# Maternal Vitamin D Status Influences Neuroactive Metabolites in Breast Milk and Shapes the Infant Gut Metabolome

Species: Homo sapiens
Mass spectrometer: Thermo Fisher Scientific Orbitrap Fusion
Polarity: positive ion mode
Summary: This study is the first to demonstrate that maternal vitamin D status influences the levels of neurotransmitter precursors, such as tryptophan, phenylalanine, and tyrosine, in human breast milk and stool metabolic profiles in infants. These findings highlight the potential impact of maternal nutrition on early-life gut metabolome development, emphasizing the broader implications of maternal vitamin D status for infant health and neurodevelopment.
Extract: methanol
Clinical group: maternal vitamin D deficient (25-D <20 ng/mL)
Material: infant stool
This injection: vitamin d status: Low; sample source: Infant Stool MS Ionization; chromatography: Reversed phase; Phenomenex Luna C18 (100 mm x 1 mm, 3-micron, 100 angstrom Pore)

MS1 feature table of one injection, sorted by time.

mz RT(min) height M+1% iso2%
372.1863 11.75 2.9e4 17 -
355.1599 11.75 2.0e4 - -
620.1349 11.76 4.5e4 - -
619.7337 11.77 2.4e4 - -
371.3397 11.77 2.0e4 - -
165.9829 11.77 1.6e4 - -
500.3060 11.78 4.7e4 - -
472.2748 11.78 4.0e4 29 -
455.2483 11.79 4.3e4 31 -
515.6705 11.79 3.5e4 40 -
222.0761 11.79 2.9e4 - -
327.0869 11.81 6.8e4 13 -
430.2644 11.82 2.7e4 22 -
385.2067 11.83 2.5e4 - -
402.2332 11.85 3.1e4 - -
433.2834 11.87 1.1e5 - -
462.3167 11.87 2.0e4 - -
437.2354 11.89 6.1e4 - -
129.0546 11.89 9.9e4 - -
434.2855 11.89 1.6e4 - -
453.2093 11.89 1.6e4 - -
341.2169 11.90 5.6e4 18 -
386.2747 11.90 5.4e4 21 -
358.2436 11.94 4.5e4 23 -
193.1435 11.94 1.5e4 - -
267.1802 11.95 4.2e4 17 -
312.2380 11.95 3.5e4 - -
271.1326 11.96 1.7e4 - -
238.2013 11.96 1.5e4 - -
239.1351 11.97 5.2e4 29 -
243.1339 11.97 6.3e4 13 -
265.1182 11.97 6.1e4 14 -
174.9534 11.98 1.9e4 - -
544.3321 11.99 7.5e4 27 -
516.3009 11.99 7.3e4 24 -
499.2744 11.99 6.1e4 24 -
371.3008 11.99 5.4e4 - -
521.2564 11.99 1.6e4 - -
416.2125 12.01 3.6e4 - -
444.2435 12.02 1.6e4 - -
